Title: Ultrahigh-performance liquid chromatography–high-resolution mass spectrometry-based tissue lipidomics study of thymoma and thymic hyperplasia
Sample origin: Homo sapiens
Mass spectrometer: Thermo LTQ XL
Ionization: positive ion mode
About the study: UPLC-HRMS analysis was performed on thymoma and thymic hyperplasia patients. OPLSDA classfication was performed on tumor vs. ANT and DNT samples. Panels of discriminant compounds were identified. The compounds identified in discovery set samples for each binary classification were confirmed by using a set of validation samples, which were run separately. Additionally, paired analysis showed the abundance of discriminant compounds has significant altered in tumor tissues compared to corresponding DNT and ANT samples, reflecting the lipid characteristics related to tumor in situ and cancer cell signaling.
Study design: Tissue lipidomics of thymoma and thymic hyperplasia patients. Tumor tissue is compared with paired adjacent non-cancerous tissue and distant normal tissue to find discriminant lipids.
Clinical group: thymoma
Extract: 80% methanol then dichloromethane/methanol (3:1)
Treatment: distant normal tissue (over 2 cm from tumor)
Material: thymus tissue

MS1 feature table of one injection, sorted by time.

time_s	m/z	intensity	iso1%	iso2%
690	145.169	8.0e4	-	-
690	688.605	8.0e3	-	-
690	642.512	5.3e3	-	-
690	667.593	3.8e3	-	-
690	692.615	3.6e3	49	-
690	636.537	3.4e3	-	-
691	636.530	3.0e3	-	-
692	664.613	3.3e3	-	-
692	664.567	3.0e3	-	-
693	946.767	3.0e3	-	-
693	754.572	2.8e3	42	-
694	161.070	3.2e3	-	-
695	116.143	4.7e4	-	-
695	113.107	4.7e4	-	-
695	175.163	5.8e3	-	-
695	686.207	2.9e3	-	-
697	461.270	2.9e3	-	-
702	770.546	2.9e3	-	-
703	728.556	3.2e3	-	-
703	611.605	3.0e3	40	-
704	566.548	1.0e4	31	-
704	794.732	2.6e3	-	-
706	764.605	1.9e4	20	-
706	906.255	3.5e3	-	-
706	947.769	2.7e3	-	-
707	796.581	1.3e4	-	-
707	196.797	6.1e3	-	-
707	770.880	4.2e3	-	-
707	762.622	2.8e3	-	-
708	198.686	4.1e3	-	-
708	788.574	3.3e3	-	-
709	117.138	4.4e4	5	-
709	172.096	3.2e3	-	-
710	797.584	6.1e3	44	-
710	907.255	3.1e3	-	-
710	974.799	2.7e3	-	-
711	810.595	4.9e3	53	-
711	771.216	2.9e3	-	-
712	196.792	5.7e3	-	-
712	198.688	3.2e3	-	-
